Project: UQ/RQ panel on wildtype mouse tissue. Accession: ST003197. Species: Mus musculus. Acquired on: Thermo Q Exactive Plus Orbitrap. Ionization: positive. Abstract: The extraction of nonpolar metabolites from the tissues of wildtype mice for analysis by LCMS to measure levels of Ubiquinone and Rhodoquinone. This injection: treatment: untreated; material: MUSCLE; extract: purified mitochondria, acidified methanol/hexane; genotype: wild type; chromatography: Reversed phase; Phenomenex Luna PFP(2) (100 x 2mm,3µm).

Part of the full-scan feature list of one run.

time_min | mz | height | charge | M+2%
5.34 | 859.679 | 1.9e4 | - | -
5.34 | 689.522 | 1.8e4 | - | -
5.34 | 671.599 | 1.6e4 | - | -
5.34 | 657.600 | 1.6e4 | - | -
5.34 | 823.744 | 1.5e4 | - | -
5.34 | 879.608 | 1.5e4 | - | -
5.34 | 617.478 | 1.5e4 | - | -
5.34 | 803.632 | 1.4e4 | - | -
5.34 | 651.147 | 1.4e4 | 1 | -
5.34 | 873.747 | 1.4e4 | - | -
5.34 | 746.693 | 1.3e4 | - | -
5.34 | 763.698 | 1.3e4 | - | -
5.36 | 621.446 | 4.4e4 | - | -
5.36 | 630.623 | 3.4e4 | - | -
5.36 | 840.702 | 3.1e4 | - | -
5.36 | 884.694 | 2.7e4 | - | -
5.36 | 848.785 | 2.5e4 | 1 | -
5.36 | 933.684 | 2.4e4 | - | -
5.36 | 753.512 | 2.1e4 | - | -
5.36 | 856.743 | 1.8e4 | - | -
5.36 | 741.597 | 1.7e4 | - | -
5.36 | 722.698 | 1.7e4 | - | -
5.36 | 963.706 | 1.6e4 | - | -
5.36 | 830.740 | 1.4e4 | - | -
5.36 | 743.434 | 1.4e4 | 1 | -
5.36 | 837.591 | 1.3e4 | - | -
5.36 | 641.478 | 1.3e4 | - | -
5.36 | 704.653 | 1.2e4 | - | -
5.37 | 920.714 | 3.2e4 | - | -
5.37 | 817.457 | 3.0e4 | - | -
5.37 | 634.638 | 2.4e4 | - | -
5.37 | 744.588 | 2.2e4 | - | -
5.37 | 687.452 | 1.9e4 | - | -
5.37 | 858.674 | 1.7e4 | - | -
5.37 | 629.503 | 1.7e4 | - | -
5.37 | 626.395 | 1.6e4 | - | -
5.37 | 929.744 | 1.5e4 | - | -
5.37 | 776.736 | 1.5e4 | - | -
5.37 | 681.669 | 1.5e4 | - | -
5.37 | 809.727 | 1.5e4 | - | -
5.37 | 674.505 | 1.3e4 | - | -
5.37 | 735.520 | 1.3e4 | - | -
5.37 | 747.550 | 1.3e4 | - | -
5.37 | 740.662 | 1.2e4 | - | -
5.38 | 918.723 | 4.8e4 | - | -
5.38 | 952.711 | 4.6e4 | 1 | -
5.38 | 730.566 | 3.4e4 | - | -
5.38 | 761.581 | 2.2e4 | - | -
5.38 | 828.697 | 2.2e4 | - | -
5.38 | 845.679 | 1.9e4 | - | -
5.38 | 825.716 | 1.5e4 | - | -
5.38 | 674.515 | 1.3e4 | - | -
5.38 | 760.845 | 1.2e4 | 1 | -
5.39 | 855.752 | 4.0e4 | 1 | -
5.39 | 680.653 | 3.8e4 | - | -
5.39 | 710.518 | 3.6e4 | - | -
5.39 | 860.737 | 3.1e4 | - | -
5.39 | 865.670 | 2.5e4 | - | -
5.39 | 618.595 | 2.4e4 | - | -
5.39 | 979.720 | 2.1e4 | - | -
5.39 | 636.466 | 1.3e4 | - | -
5.40 | 623.386 | 4.9e4 | 1 | -
5.40 | 748.564 | 3.2e4 | - | -
5.40 | 799.696 | 3.1e4 | - | -
5.40 | 814.667 | 2.8e4 | - | -
5.40 | 850.790 | 1.9e4 | - | -
5.40 | 966.731 | 1.8e4 | - | -
5.40 | 738.678 | 1.4e4 | - | -
5.40 | 835.740 | 1.2e4 | - | -
5.41 | 887.761 | 3.6e4 | - | -
5.41 | 916.811 | 3.6e4 | - | -
5.41 | 907.659 | 3.1e4 | - | -
5.41 | 940.800 | 2.6e4 | - | -
5.41 | 872.747 | 2.6e4 | - | -
5.41 | 743.626 | 2.3e4 | - | -
5.41 | 785.682 | 1.6e4 | - | -
5.41 | 775.578 | 1.5e4 | - | -
5.41 | 650.447 | 1.2e4 | - | -
5.42 | 944.778 | 2.6e4 | - | -
5.42 | 723.486 | 2.1e4 | - | -
5.42 | 687.434 | 1.9e4 | - | -
5.42 | 790.587 | 1.5e4 | - | -
5.42 | 619.433 | 1.4e4 | - | -
5.42 | 976.768 | 1.3e4 | - | -
5.42 | 684.645 | 1.2e4 | - | -
5.43 | 836.738 | 4.6e4 | - | -
5.43 | 840.717 | 2.8e4 | - | -
5.43 | 910.696 | 2.6e4 | - | -
5.43 | 924.750 | 2.5e4 | - | -
5.43 | 698.570 | 2.4e4 | - | -
5.43 | 669.619 | 2.4e4 | 1 | -
5.43 | 658.624 | 2.3e4 | - | -
5.43 | 661.497 | 1.9e4 | - | -
5.43 | 766.727 | 1.8e4 | - | -
5.43 | 659.632 | 1.7e4 | - | -
5.43 | 719.548 | 1.5e4 | - | -
5.43 | 817.698 | 1.4e4 | - | -
5.43 | 676.658 | 1.3e4 | - | -
5.44 | 916.804 | 4.1e4 | - | -
5.44 | 811.724 | 1.9e4 | - | -
